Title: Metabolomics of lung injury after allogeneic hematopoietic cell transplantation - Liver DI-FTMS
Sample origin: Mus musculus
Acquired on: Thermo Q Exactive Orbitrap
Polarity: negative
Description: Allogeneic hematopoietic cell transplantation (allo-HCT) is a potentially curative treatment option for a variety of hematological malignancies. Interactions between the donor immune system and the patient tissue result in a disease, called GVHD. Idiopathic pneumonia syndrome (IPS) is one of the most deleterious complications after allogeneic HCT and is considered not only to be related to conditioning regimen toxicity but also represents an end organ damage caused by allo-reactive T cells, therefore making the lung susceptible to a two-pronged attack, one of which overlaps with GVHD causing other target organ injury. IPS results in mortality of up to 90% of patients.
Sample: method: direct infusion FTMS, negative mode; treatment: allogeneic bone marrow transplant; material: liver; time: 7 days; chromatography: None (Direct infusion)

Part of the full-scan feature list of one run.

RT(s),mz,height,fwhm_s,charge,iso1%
545,903.763,3.3e5,75,-,-
545,871.574,3.3e5,194,1,71
545,1384.794,3.3e5,27,-,-
545,851.588,3.2e5,194,1,59
545,904.766,3.0e5,81,1,56
545,851.560,3.0e5,194,1,77
545,737.538,2.9e5,194,1,49
545,897.734,2.9e5,75,-,-
545,824.551,2.8e5,194,-,-
545,823.548,2.8e5,194,-,-
545,1118.816,2.7e5,27,-,-
545,919.332,2.7e5,97,1,63
545,847.548,2.5e5,194,-,-
545,905.770,2.5e5,81,-,-
545,1550.780,2.4e5,22,-,-
545,848.551,2.4e5,194,-,-
545,827.561,2.4e5,194,-,-
545,233.155,2.3e5,194,-,-
545,807.583,2.3e5,194,-,-
545,1218.809,2.3e5,27,-,-
545,894.733,2.3e5,75,1,87
545,893.721,2.2e5,70,1,88
545,796.538,2.2e5,108,-,-
545,892.717,2.2e5,108,-,-
545,634.501,2.1e5,189,-,-
545,820.538,2.1e5,194,-,-
545,876.591,2.0e5,32,1,85
545,1516.778,1.9e5,32,-,-
545,808.595,1.9e5,97,1,81
545,1416.785,1.9e5,27,-,-
545,833.608,1.9e5,194,1,57
545,903.337,1.9e5,92,1,57
545,874.584,1.9e5,194,-,-
545,875.588,1.8e5,48,-,-
545,636.507,1.7e5,194,-,-
545,920.749,1.7e5,59,1,73
545,909.783,1.7e5,70,1,67
545,830.580,1.7e5,194,-,-
545,630.487,1.7e5,194,-,-
545,817.528,1.5e5,113,-,-
545,916.717,1.5e5,129,1,90
545,637.511,1.5e5,189,-,-
545,719.588,1.4e5,189,-,-
545,793.528,1.4e5,108,-,-
545,879.601,1.4e5,189,1,83
545,866.549,1.3e5,189,-,-
545,877.748,1.3e5,27,1,86
545,654.487,1.3e5,140,-,-
545,638.514,1.2e5,183,-,-
545,811.606,1.2e5,54,-,-
545,915.723,1.2e5,70,-,-
545,1186.805,1.2e5,22,-,-
545,684.507,1.2e5,135,-,-
545,857.607,1.2e5,43,1,82
545,920.730,1.1e5,59,-,-
545,1084.814,1.1e5,38,-,-
545,925.759,1.0e5,75,-,-
545,881.761,1.0e5,43,-,-
545,880.756,9.9e4,43,-,-
545,563.362,9.8e4,189,-,-
545,682.592,9.7e4,167,-,-
545,1220.807,9.3e4,22,-,-
545,656.503,8.9e4,183,-,-
545,814.517,8.0e4,70,-,-
550,202.079,7.2e6,59,1,18
550,216.082,1.1e6,22,-,-
550,328.968,2.3e5,194,-,-
555,217.066,4.5e5,188,-,-
555,203.080,2.1e5,194,-,-
567,219.082,4.0e4,23,-,-
567,1202.813,1.7e3,35,-,-
567,950.340,6.0e2,53,-,-
573,204.069,1.1e3,29,-,-
573,1202.630,7.5e2,23,-,-
573,1202.732,7.1e2,47,-,-
573,780.789,3.5e2,41,-,-
573,455.441,2.8e2,23,-,-
578,216.082,7.6e4,47,-,-
578,218.074,5.4e3,47,-,-
578,733.783,4.5e2,35,-,-
578,807.780,2.9e2,23,-,-
578,246.064,2.6e2,35,-,-
584,1202.682,6.1e2,29,-,-
584,810.930,2.5e2,41,-,-
590,219.082,3.9e4,23,-,-
590,203.086,2.3e3,65,-,-
590,795.803,3.4e2,35,-,-
596,950.350,3.0e2,53,-,-
596,1015.916,2.8e2,41,-,-
596,328.965,2.6e2,53,-,-
602,633.948,3.3e2,35,-,-
608,231.069,4.1e3,35,-,-
608,1202.787,4.9e2,53,-,-
